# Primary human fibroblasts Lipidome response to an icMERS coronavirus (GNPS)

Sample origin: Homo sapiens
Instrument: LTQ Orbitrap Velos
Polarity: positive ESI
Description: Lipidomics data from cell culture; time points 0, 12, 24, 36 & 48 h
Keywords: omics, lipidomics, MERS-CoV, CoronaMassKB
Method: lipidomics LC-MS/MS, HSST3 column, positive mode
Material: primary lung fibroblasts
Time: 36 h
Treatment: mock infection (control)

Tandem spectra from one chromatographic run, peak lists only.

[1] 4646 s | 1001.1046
# m/z | Abund
992.6870 | 63
984.3043 | 999
983.1896 | 855
969.6483 | 54
955.4219 | 68
941.7438 | 130
940.9469 | 196
940.0173 | 106
913.5835 | 70
804.9590 | 60
798.9543 | 71
730.7839 | 77
652.8381 | 57
575.9604 | 90

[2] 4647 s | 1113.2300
# m/z | Abund
1096.4033 | 205
1095.3647 | 999
1081.0571 | 151
1068.2043 | 142
1055.3323 | 103
1053.3202 | 110
1039.1383 | 96
914.8844 | 137
901.1014 | 100
815.8126 | 92
727.7241 | 152
567.0457 | 108
551.6465 | 98
478.7877 | 136

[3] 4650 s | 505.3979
# m/z | Abund
496.9504 | 79
488.4082 | 161
487.4792 | 999
469.5333 | 142
463.3323 | 53
447.3458 | 69
445.4026 | 103
417.2892 | 47
411.3386 | 91
337.3845 | 62
282.9893 | 94
281.1560 | 61
179.1811 | 65
151.1981 | 53

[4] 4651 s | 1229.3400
# m/z | Abund
1227.3038 | 269
1212.4476 | 521
1211.4968 | 999
1182.1122 | 133
1174.4900 | 248
1172.5049 | 244
1144.4822 | 178
1143.5107 | 139
1045.4025 | 139
895.7700 | 118
881.0891 | 307
639.8361 | 124
624.7097 | 305
608.6940 | 125

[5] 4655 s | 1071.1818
# m/z | Abund
1054.2722 | 999
1053.0503 | 293
1036.3381 | 47
1013.2048 | 49
1012.4622 | 52
1010.9677 | 61
978.2255 | 25
936.3312 | 30
909.2944 | 25
874.7734 | 27
814.9708 | 26
802.1854 | 32
691.8544 | 33
672.5769 | 27

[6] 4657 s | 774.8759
# m/z | Abund
774.8763 | 999
184.0730 | 10

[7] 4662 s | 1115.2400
# m/z | Abund
1098.4862 | 201
1097.4391 | 999
1092.4783 | 286
1076.9429 | 273
1071.7448 | 393
1052.3900 | 186
1018.4929 | 170
1017.0908 | 287
993.1945 | 166
983.4751 | 393
928.9750 | 164
863.6429 | 311
766.6622 | 153
551.6940 | 243

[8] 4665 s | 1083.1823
# m/z | Abund
1066.2258 | 999
1065.2087 | 914
1053.6625 | 103
1048.1862 | 97
1037.2288 | 108
1024.1179 | 129
1022.7327 | 219
998.9855 | 98
899.5004 | 104
872.9491 | 101
815.0858 | 161
814.1490 | 100
798.8983 | 154
754.8903 | 126

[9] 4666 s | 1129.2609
# m/z | Abund
1112.3246 | 317
1111.2953 | 999
1093.2750 | 222
1082.9934 | 167
1079.7997 | 119
1051.9620 | 123
1029.3367 | 100
901.9735 | 87
845.3810 | 165
677.0310 | 103
640.0839 | 120
538.9100 | 159
524.5971 | 101
464.2322 | 93

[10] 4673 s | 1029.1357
# m/z | Abund
1012.9604 | 40
1012.3058 | 999
1011.3004 | 504
1007.5718 | 37
1001.3324 | 47
999.8748 | 116
998.9224 | 56
973.8678 | 45
969.2781 | 129
944.8901 | 68
875.4885 | 65
784.6431 | 38
743.4521 | 57
547.4835 | 47

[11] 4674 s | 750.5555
# m/z | Abund
733.5195 | 123
732.5475 | 457
652.6864 | 107
626.7175 | 139
609.6747 | 123
596.7572 | 999
595.8054 | 697
594.8260 | 174
392.4418 | 143
390.3734 | 385
387.4184 | 243
365.3500 | 75
364.3009 | 544
361.3256 | 82

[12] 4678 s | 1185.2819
# m/z | Abund
1168.4471 | 999
1167.3153 | 194
1126.2518 | 55
1110.7263 | 43
1053.9774 | 28
1037.7034 | 29
953.0680 | 46
846.9484 | 30
837.9231 | 42
836.8269 | 28
709.8005 | 58
704.1382 | 42
686.5272 | 30
598.6373 | 27

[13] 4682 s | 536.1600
# m/z | Abund
503.1056 | 85
476.8683 | 132
417.8553 | 68
415.0349 | 585
359.0272 | 163
344.9752 | 138
341.0164 | 94
299.0605 | 999
281.0500 | 707
239.0940 | 66
223.0626 | 101
221.0833 | 112
167.0547 | 122
149.0443 | 479

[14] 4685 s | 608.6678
# m/z | Abund
591.7681 | 351
590.7958 | 999
352.4621 | 255
296.3786 | 192

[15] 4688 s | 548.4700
# m/z | Abund
264.2676 | 999
253.9708 | 583
173.1310 | 599
169.9366 | 564
161.0302 | 718
133.0847 | 918
120.9948 | 832
115.9514 | 647
114.1148 | 595
109.1005 | 796
95.0859 | 835

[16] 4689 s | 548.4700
# m/z | Abund
531.4105 | 856
530.4374 | 999
513.4021 | 99
491.2795 | 83
490.3934 | 106
489.3372 | 187
488.1064 | 174
475.4120 | 791
474.3784 | 109
471.4583 | 137
463.1653 | 151
461.4159 | 97
379.3576 | 96
306.1615 | 80

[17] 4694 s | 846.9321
# m/z | Abund
846.9339 | 999
828.9219 | 32
590.6578 | 54
534.5932 | 32
356.3874 | 123
184.0727 | 677
124.9995 | 22

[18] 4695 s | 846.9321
# m/z | Abund
830.0017 | 93
829.0155 | 93
787.6720 | 21
661.7869 | 33
590.8015 | 39
356.4297 | 999
184.1451 | 44

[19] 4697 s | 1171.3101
# m/z | Abund
1154.3877 | 999
1153.2350 | 885
1135.6315 | 421
1128.4526 | 235
1097.1316 | 164
1051.6680 | 222
1000.8015 | 180
919.7006 | 462
904.2174 | 159
842.6998 | 154
837.6509 | 453
782.9973 | 190
777.7389 | 173
584.5491 | 156

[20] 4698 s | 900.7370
# m/z | Abund
883.9280 | 245
882.9347 | 441
865.0887 | 47
864.4509 | 50
842.7985 | 175
841.5063 | 77
715.9254 | 75
603.6743 | 72
601.5693 | 237
599.5905 | 48
575.7284 | 49
561.7285 | 92
560.7671 | 47
184.0077 | 999

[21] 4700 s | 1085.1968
# m/z | Abund
1068.2684 | 863
1067.1982 | 999
1050.3986 | 148
1025.9771 | 175
1022.1406 | 103
1000.0389 | 233
935.6226 | 71
928.1801 | 101
878.7014 | 71
833.5616 | 100
832.7200 | 169
799.9281 | 104
742.8563 | 85
605.8314 | 96

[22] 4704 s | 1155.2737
# m/z | Abund
1138.2479 | 798
1137.3182 | 999
1121.4568 | 256
1119.5686 | 471
1111.9509 | 285
1096.5033 | 741
1095.1558 | 373
1092.2858 | 289
1067.2019 | 274
1065.4381 | 269
886.9739 | 208
851.6082 | 183
770.8513 | 183
340.3267 | 250

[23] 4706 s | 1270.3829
# m/z | Abund
1254.7250 | 459
1253.4741 | 999
1242.0084 | 142
1234.1539 | 193
1220.4933 | 137
1214.3384 | 174
1213.3507 | 485
1211.1547 | 189
1183.1383 | 173
935.3380 | 138
922.9229 | 142
694.8585 | 494
666.6618 | 209
337.8445 | 148

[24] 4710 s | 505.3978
# m/z | Abund
497.0356 | 284
488.4491 | 188
487.4551 | 999
470.3614 | 87
469.2372 | 81
461.4135 | 69
459.4310 | 97
447.3916 | 117
445.3351 | 362
429.3792 | 65
427.4131 | 61
417.1757 | 72
283.1128 | 131
281.1862 | 102

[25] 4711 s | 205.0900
# m/z | Abund
187.9782 | 232
187.1422 | 636
177.1903 | 377
163.9695 | 160
163.1989 | 999
161.0950 | 41
158.1156 | 68
151.1835 | 172
147.1102 | 120
145.9678 | 30
135.1399 | 317
125.0782 | 99
115.0613 | 81

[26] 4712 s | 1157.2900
# m/z | Abund
1157.2997 | 999
1140.2637 | 44
1139.2634 | 101
1137.0608 | 26
1115.5653 | 22
1108.2686 | 27
1098.1625 | 28
1061.6279 | 28
1059.4425 | 49
1053.2419 | 36
932.1356 | 32
885.7024 | 26
876.0857 | 28
809.9536 | 28

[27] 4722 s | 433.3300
# m/z | Abund
322.9147 | 50
320.9178 | 80
212.9467 | 45
210.9494 | 335
208.9522 | 281
149.0226 | 47
98.9839 | 999

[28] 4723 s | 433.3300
# m/z | Abund
416.3864 | 223
415.4145 | 387
322.9990 | 693
320.9969 | 999
319.0300 | 182
307.2572 | 145
293.2764 | 94
289.1155 | 447
275.1270 | 388
209.1258 | 94
149.0145 | 133
141.1042 | 309
127.1689 | 261
99.1063 | 89

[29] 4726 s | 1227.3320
# m/z | Abund
1212.5790 | 82
1211.3420 | 30
1210.4449 | 999
1209.2737 | 108
1186.5614 | 29
1174.3048 | 27
1169.3002 | 22
1167.7274 | 36
1109.3707 | 35
1104.0946 | 37
864.6694 | 25
777.8612 | 25
624.6124 | 31

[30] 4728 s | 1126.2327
# m/z | Abund
1118.3250 | 267
1110.3439 | 343
1109.2162 | 999
1093.4198 | 252
1070.4832 | 118
1067.9813 | 155
1066.9916 | 389
1023.3905 | 196
1000.2524 | 290
994.9996 | 146
914.3394 | 137
700.6757 | 165
644.9109 | 156
506.7184 | 173

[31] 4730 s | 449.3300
# m/z | Abund
433.3001 | 94
432.2371 | 235
431.3235 | 999
413.4495 | 114
391.3864 | 203
389.2540 | 144
347.2564 | 85
309.1959 | 218
308.1834 | 193
291.2664 | 492
290.2580 | 477
142.0939 | 321
141.1089 | 393
85.1147 | 171

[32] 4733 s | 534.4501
# m/z | Abund
525.0138 | 80
518.2999 | 59
517.4811 | 506
516.4875 | 999
499.3997 | 62
490.3756 | 58
476.3339 | 194
475.0677 | 182
474.3427 | 104
449.5401 | 66
434.4352 | 73
416.0260 | 136
352.2795 | 62
347.2269 | 84

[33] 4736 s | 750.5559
# m/z | Abund
733.4717 | 326
732.7893 | 999
732.0331 | 157
708.6584 | 118
707.6503 | 159
706.6453 | 105
690.6124 | 108
663.5333 | 92
626.7020 | 246
609.6791 | 181
392.4041 | 266
390.3853 | 375
387.3219 | 393
364.2983 | 706

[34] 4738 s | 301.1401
# m/z | Abund
301.1401 | 999
282.3148 | 28
277.8235 | 9
273.0174 | 8
240.9418 | 14
240.2310 | 88
230.2668 | 10
210.8569 | 8
193.8971 | 8
138.0900 | 8
109.1003 | 10

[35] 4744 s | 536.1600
# m/z | Abund
476.8690 | 68
417.8560 | 112
415.0350 | 352
359.0271 | 147
344.9752 | 278
341.0166 | 93
326.9644 | 83
299.0607 | 999
281.0501 | 663
239.0939 | 70
223.0626 | 106
221.0836 | 121
167.0548 | 152
149.0444 | 614

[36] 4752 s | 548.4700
# m/z | Abund
438.1661 | 407
411.9998 | 378
398.7628 | 360
378.1281 | 345
369.6639 | 339
345.9206 | 366
317.9677 | 389
280.1777 | 377
221.1159 | 474
178.1714 | 410
133.0851 | 999
120.9952 | 832
112.1208 | 384

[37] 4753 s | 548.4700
# m/z | Abund
540.1096 | 79
532.3160 | 122
531.3978 | 719
530.4368 | 999
512.7126 | 84
506.5005 | 78
505.3562 | 82
490.3697 | 132
489.4694 | 71
488.3758 | 145
475.3792 | 602
471.4215 | 91
418.3422 | 88
379.4037 | 75

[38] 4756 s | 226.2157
# m/z | Abund
209.1220 | 201
208.1548 | 302
184.1588 | 48
180.1080 | 55
168.1496 | 66
167.1180 | 999
166.0842 | 871
155.1130 | 76
150.0906 | 227
141.0725 | 328
136.1795 | 49
123.0776 | 87
122.1121 | 47
86.0981 | 461

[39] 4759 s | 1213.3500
# m/z | Abund
1196.9586 | 265
1195.6543 | 999
1173.5055 | 190
1169.2706 | 262
1159.6483 | 184
1154.2091 | 732
1149.3433 | 204
1125.4348 | 200
1123.1670 | 195
903.6772 | 207
833.6910 | 165
813.9570 | 167
736.8818 | 184
654.7540 | 226

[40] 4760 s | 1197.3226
# m/z | Abund
1180.3287 | 643
1179.3125 | 999
1153.9824 | 254
1153.3115 | 349
1144.3860 | 529
1141.3274 | 438
1140.3124 | 366
1137.8353 | 253
1113.0037 | 399
1108.8083 | 437
1094.3257 | 247
929.1868 | 232
920.3156 | 243
896.9037 | 346

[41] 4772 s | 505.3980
# m/z | Abund
497.0961 | 161
489.2298 | 73
488.3693 | 158
487.4688 | 999
470.5051 | 56
469.5560 | 203
459.4804 | 75
447.2210 | 145
445.3337 | 115
444.6856 | 79
420.2919 | 61
417.0946 | 118
283.1736 | 75
281.1663 | 59

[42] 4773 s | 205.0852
# m/z | Abund
187.2283 | 659
164.0483 | 387
163.1981 | 220
149.1668 | 999
148.1147 | 117
147.1464 | 147
145.0977 | 101
144.1442 | 174
138.1041 | 44
132.9415 | 136
121.1498 | 194
119.1183 | 47
99.1087 | 62
83.0898 | 68

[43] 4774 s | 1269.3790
# m/z | Abund
1254.1046 | 25
1252.5717 | 999
1251.6315 | 207
1241.3395 | 32
1239.1105 | 38
1213.4906 | 31
1210.1995 | 66
1199.8060 | 37
1149.0046 | 49
1051.2931 | 32
936.0336 | 24
666.6709 | 33
579.4395 | 35
542.5763 | 45

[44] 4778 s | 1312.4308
# m/z | Abund
1296.6958 | 999
1295.5704 | 888
1284.1798 | 293
1272.1613 | 252
1260.5966 | 241
1255.8645 | 288
1253.6478 | 242
1229.0723 | 361
1193.3875 | 318
920.9941 | 296
750.7642 | 228
736.8409 | 469
722.8173 | 215
708.7354 | 395

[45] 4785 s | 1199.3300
# m/z | Abund
1182.5236 | 533
1181.2706 | 999
1167.7192 | 217
1153.3824 | 282
1124.6489 | 206
1114.7446 | 373
1102.0891 | 353
941.6182 | 225
921.8612 | 161
836.7290 | 244
784.7837 | 171
762.0154 | 215
620.9213 | 182
592.6779 | 272

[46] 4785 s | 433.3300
# m/z | Abund
322.9157 | 41
320.9184 | 63
212.9459 | 45
210.9492 | 360
208.9523 | 272
149.0225 | 39
98.9839 | 999

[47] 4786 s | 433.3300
# m/z | Abund
416.2893 | 203
415.4095 | 437
322.9309 | 678
320.9402 | 999
318.9926 | 115
307.2297 | 87
293.1677 | 171
289.1315 | 451
275.2673 | 384
210.9556 | 88
149.0093 | 120
141.0805 | 339
127.1042 | 325
99.1327 | 106

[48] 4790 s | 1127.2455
# m/z | Abund
1127.2361 | 999
1110.8586 | 37
1110.2052 | 81
1109.3120 | 315
1092.2727 | 26
1063.2369 | 27
1053.3506 | 36
956.6986 | 27
871.1296 | 31
639.6024 | 25
589.9960 | 31
426.4128 | 27
421.4514 | 28
310.3740 | 29

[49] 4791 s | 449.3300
# m/z | Abund
433.2692 | 122
432.3361 | 154
431.4252 | 999
391.3958 | 202
389.3770 | 216
375.3521 | 66
309.2330 | 198
308.2853 | 161
291.1985 | 532
290.2509 | 467
289.2718 | 247
142.1517 | 378
141.1329 | 476
85.0933 | 217

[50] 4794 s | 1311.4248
# m/z | Abund
1296.9368 | 107
1294.6262 | 999
1293.6833 | 772
1251.9695 | 311
1249.2434 | 186
1128.1315 | 177
998.1536 | 122
976.6429 | 206
941.9424 | 118
936.0706 | 117
778.9613 | 114
750.8239 | 180
724.8409 | 114
629.3127 | 145

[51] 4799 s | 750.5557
# m/z | Abund
741.9061 | 186
733.6863 | 609
732.7379 | 904
731.9731 | 185
707.7955 | 320
691.6633 | 288
690.6608 | 204
665.5077 | 394
631.2797 | 184
626.6325 | 420
392.4254 | 399
390.3885 | 853
387.4114 | 538
364.4006 | 999

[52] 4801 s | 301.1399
# m/z | Abund
301.1401 | 999
283.1702 | 11
282.3143 | 10
277.8242 | 13
276.9591 | 6
250.2260 | 6
245.0777 | 21
241.9438 | 19
240.2308 | 64
216.8851 | 8
137.9996 | 9

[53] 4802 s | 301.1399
# m/z | Abund
283.2982 | 999
265.1292 | 94
259.2436 | 115
257.2614 | 182
255.2803 | 213
243.1139 | 142
241.2204 | 261
227.1875 | 113
213.2484 | 110
209.2238 | 101
203.2421 | 104
199.0504 | 79
189.1205 | 83
155.1990 | 97

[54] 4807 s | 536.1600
# m/z | Abund
476.8688 | 62
417.8560 | 111
415.0355 | 355
359.0276 | 147
344.9756 | 280
341.0168 | 87
326.9647 | 78
299.0610 | 999
281.0504 | 706
239.0944 | 71
223.0630 | 109
221.0838 | 113
167.0550 | 151
149.0445 | 601

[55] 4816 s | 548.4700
# m/z | Abund
477.7759 | 415
264.2672 | 571
156.8414 | 496
133.0854 | 999
120.9948 | 702
106.8775 | 470

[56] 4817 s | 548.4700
# m/z | Abund
531.5002 | 999
530.5176 | 771
513.4146 | 121
512.4971 | 109
504.5552 | 112
490.3946 | 243
489.4833 | 128
488.5822 | 177
475.4799 | 949
471.2324 | 173
461.5350 | 91
421.3446 | 95
399.0166 | 99
306.2767 | 113

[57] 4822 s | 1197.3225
# m/z | Abund
1180.6278 | 296
1179.5499 | 999
1157.4093 | 162
1141.5231 | 214
1136.3820 | 225
1119.9261 | 190
921.8546 | 238
846.5198 | 198
834.0162 | 221
729.5201 | 192
690.5305 | 167
517.6073 | 180
459.3741 | 218
381.2864 | 187

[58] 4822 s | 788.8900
# m/z | Abund
788.8920 | 999
284.3305 | 31
185.0766 | 7
184.0728 | 292
124.9994 | 8

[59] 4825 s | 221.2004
# m/z | Abund
203.2298 | 999
193.0617 | 89
185.1768 | 104
179.9511 | 49
179.1894 | 95
165.1426 | 150
163.2068 | 55
161.0855 | 223
153.0452 | 78
149.0156 | 96
137.0864 | 125
133.0085 | 117
123.1382 | 115
121.1395 | 52

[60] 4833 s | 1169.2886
# m/z | Abund
1161.1361 | 279
1153.0236 | 678
1152.2469 | 498
1151.4977 | 999
1140.6405 | 160
1110.3287 | 139
1109.2738 | 402
1054.4067 | 172
864.7100 | 200
854.7386 | 180
785.9553 | 209
759.0067 | 241
609.5044 | 140
493.2583 | 152

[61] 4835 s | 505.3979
# m/z | Abund
496.8480 | 146
488.5051 | 199
487.5348 | 999
461.3234 | 86
459.5314 | 62
447.4033 | 305
445.4406 | 279
431.3229 | 82
420.0555 | 126
417.2769 | 221
379.3256 | 63
355.2365 | 67
283.1367 | 148
281.1337 | 110

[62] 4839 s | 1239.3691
# m/z | Abund
1222.1812 | 537
1221.2913 | 999
1218.3341 | 649
1196.6095 | 264
1155.0524 | 225
1137.1641 | 195
1089.1071 | 338
1055.0219 | 373
1050.2666 | 389
1049.2428 | 265
994.0864 | 218
966.7013 | 368
928.7490 | 207
854.3129 | 186

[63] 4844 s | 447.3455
# m/z | Abund
431.1141 | 45
429.4018 | 44
307.1909 | 296
289.0942 | 999
148.9818 | 55
141.0713 | 701
99.1248 | 163
85.1071 | 197

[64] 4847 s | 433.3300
# m/z | Abund
210.9496 | 138
208.9522 | 118
98.9840 | 999

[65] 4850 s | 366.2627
# m/z | Abund
349.3016 | 518
348.2009 | 999
330.2324 | 110
324.1988 | 108
320.3483 | 122
309.1703 | 146
308.0305 | 189
306.1858 | 283
282.1576 | 109
279.2089 | 82
278.0185 | 70
268.1813 | 93
250.2263 | 83
239.2521 | 210

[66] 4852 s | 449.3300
# m/z | Abund
433.2225 | 130
432.3387 | 214
431.4168 | 999
413.4084 | 127
391.3852 | 166
389.2507 | 229
309.2715 | 290
308.1809 | 148
307.2285 | 110
291.2139 | 632
290.2659 | 566
289.1884 | 180
142.1696 | 473
141.1419 | 623

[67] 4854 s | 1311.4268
# m/z | Abund
1296.3252 | 23
1294.6010 | 999
1293.4409 | 144
1256.8113 | 22
1251.3241 | 81
1248.3866 | 27
1207.5576 | 21
1206.3877 | 26
1198.6049 | 27
1038.1547 | 33
867.9630 | 21
750.9025 | 61
587.3472 | 35

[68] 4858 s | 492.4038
# m/z | Abund
483.7231 | 118
475.4041 | 391
474.4173 | 609
457.4077 | 169
456.3951 | 107
450.4433 | 74
449.2780 | 91
448.4943 | 157
447.4903 | 999
434.3602 | 132
433.3007 | 137
432.3704 | 192
418.2815 | 80
343.3268 | 146

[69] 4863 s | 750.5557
# m/z | Abund
733.7012 | 336
732.5623 | 999
715.7291 | 134
714.6344 | 114
707.6707 | 126
691.6869 | 98
690.6112 | 154
663.6423 | 123
626.7051 | 156
392.3912 | 153
390.2888 | 619
387.3150 | 204
364.2375 | 599
361.3120 | 123

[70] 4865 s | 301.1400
# m/z | Abund
285.1201 | 103
284.2899 | 416
283.2839 | 999
282.3186 | 177
265.1944 | 94
259.2823 | 165
255.1455 | 201
245.1604 | 207
241.2505 | 559
223.2600 | 96
215.2726 | 123
149.1792 | 95
133.1336 | 84
127.0618 | 119

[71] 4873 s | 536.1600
# m/z | Abund
503.1053 | 91
476.8686 | 130
417.8556 | 68
415.0350 | 583
359.0272 | 155
344.9749 | 143
341.0164 | 100
299.0606 | 999
281.0501 | 674
239.0940 | 58
223.0626 | 99
221.0835 | 97
167.0548 | 123
149.0444 | 450

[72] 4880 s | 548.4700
# m/z | Abund
490.3450 | 380
448.6539 | 304
380.6650 | 349
317.0171 | 336
260.8307 | 447
226.9811 | 349
133.0854 | 999
120.9947 | 749

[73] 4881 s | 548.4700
# m/z | Abund
531.4927 | 864
530.4125 | 999
513.4774 | 63
512.5628 | 111
504.4473 | 101
503.5255 | 68
492.6002 | 64
491.3587 | 65
490.3502 | 84
489.3048 | 58
488.5668 | 86
475.4397 | 623
474.2466 | 80
471.4148 | 52

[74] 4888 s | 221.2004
# m/z | Abund
206.2093 | 59
204.1246 | 95
203.1988 | 999
193.1514 | 158
192.2271 | 62
179.1880 | 164
176.9739 | 53
175.1997 | 152
165.1109 | 121
163.1410 | 329
161.9883 | 69
161.2009 | 200
137.1480 | 112
99.0791 | 55

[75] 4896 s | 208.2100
# m/z | Abund
166.1581 | 999

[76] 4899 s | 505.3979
# m/z | Abund
497.0621 | 319
489.2596 | 73
488.4369 | 205
487.4667 | 999
469.4727 | 93
459.7207 | 107
447.3169 | 142
445.4142 | 154
429.3622 | 86
428.3294 | 61
417.2840 | 93
283.0820 | 139
281.1305 | 104
165.2167 | 58

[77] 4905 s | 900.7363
# m/z | Abund
883.8900 | 337
882.9005 | 279
879.4493 | 51
842.7407 | 86
841.6967 | 127
840.7969 | 247
838.0359 | 48
815.4523 | 73
788.4810 | 53
715.5204 | 109
636.6249 | 106
603.5958 | 47
601.7651 | 150
184.0183 | 999

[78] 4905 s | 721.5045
# m/z | Abund
706.7336 | 37
696.3686 | 42
540.9917 | 38
402.2048 | 39
374.8518 | 37
372.2776 | 38
302.1766 | 37
219.2770 | 37
208.9199 | 40
185.0760 | 86
184.0726 | 999
170.8374 | 36
145.9522 | 40
136.0576 | 37

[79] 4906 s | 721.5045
# m/z | Abund
705.6487 | 318
704.6166 | 600
703.5756 | 999
685.6232 | 207
678.7887 | 187
677.8022 | 172
663.6067 | 202
661.5233 | 515
633.4987 | 197
606.4917 | 274
595.4911 | 278
580.6275 | 351
533.5825 | 162
184.0662 | 354

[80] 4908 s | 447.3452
# m/z | Abund
447.3394 | 24
431.1096 | 63
429.4140 | 36
307.1515 | 364
289.1505 | 999
148.9883 | 69
141.0858 | 784
99.1098 | 191
85.0773 | 223

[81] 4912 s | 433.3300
# m/z | Abund
210.9491 | 134
208.9523 | 108
149.0228 | 24
98.9839 | 999

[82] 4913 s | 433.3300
# m/z | Abund
416.2998 | 164
415.3349 | 451
322.9350 | 801
321.9720 | 81
320.9095 | 999
319.0107 | 110
293.2509 | 109
289.1499 | 466
275.1846 | 486
210.9844 | 121
149.0368 | 89
141.0673 | 291
127.0409 | 254
85.0824 | 230

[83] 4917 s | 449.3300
# m/z | Abund
433.1774 | 157
432.3488 | 217
431.3906 | 999
413.3728 | 117
391.4135 | 101
389.2456 | 179
309.2214 | 158
308.0901 | 220
291.1177 | 652
290.1304 | 719
289.1909 | 207
142.1580 | 496
141.1752 | 384
99.1183 | 103

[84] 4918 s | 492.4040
# m/z | Abund
483.8124 | 138
475.3976 | 660
474.5641 | 906
457.4026 | 171
456.4206 | 95
451.2747 | 108
450.4281 | 178
447.4402 | 999
446.5222 | 127
434.2543 | 289
433.3325 | 290
432.3604 | 321
392.9850 | 77
343.2039 | 205

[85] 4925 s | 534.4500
# m/z | Abund
517.3734 | 730
516.4770 | 999
498.9507 | 73
489.5299 | 76
477.3018 | 97
476.4946 | 159
475.5695 | 100
474.9067 | 70
474.2083 | 197
458.4797 | 74
449.4843 | 85
447.6813 | 74
385.3544 | 106
348.1087 | 126

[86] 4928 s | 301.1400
# m/z | Abund
284.1913 | 418
283.2530 | 771
269.1829 | 130
265.2907 | 188
259.2392 | 142
255.3214 | 999
240.2740 | 894
224.2174 | 110
217.1734 | 126
210.2262 | 148
183.1181 | 154
171.2231 | 201
163.1798 | 152
138.8518 | 153

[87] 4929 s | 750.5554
# m/z | Abund
733.6504 | 506
732.7336 | 999
714.5181 | 134
705.5059 | 119
690.5580 | 243
652.9557 | 116
626.7603 | 491
565.5827 | 160
494.4367 | 117
392.4251 | 201
390.2828 | 551
387.3212 | 377
364.3692 | 517
184.0749 | 117

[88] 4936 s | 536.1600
# m/z | Abund
476.8689 | 72
417.8556 | 129
415.0348 | 350
359.0270 | 152
344.9751 | 301
341.0163 | 105
326.9645 | 81
299.0606 | 999
281.0501 | 703
239.0940 | 65
223.0628 | 111
221.0835 | 121
167.0548 | 151
149.0443 | 616

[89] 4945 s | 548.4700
# m/z | Abund
540.6506 | 383
531.8932 | 465
333.4099 | 333
216.0947 | 366
193.1966 | 380
133.0853 | 999
120.9948 | 531
112.9200 | 393

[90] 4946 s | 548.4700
# m/z | Abund
540.2552 | 93
531.4122 | 958
530.5182 | 870
513.4484 | 160
491.4521 | 108
490.4206 | 166
489.3730 | 321
488.2817 | 240
475.3131 | 999
471.3354 | 158
461.4066 | 117
379.3203 | 94
345.2841 | 94
306.1865 | 144

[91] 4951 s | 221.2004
# m/z | Abund
205.1195 | 27
204.1531 | 132
203.1700 | 999
179.2217 | 48
163.1980 | 157
161.1967 | 171
151.1658 | 147
149.1197 | 130
135.1071 | 38
118.1223 | 125
113.0956 | 21
97.1313 | 36
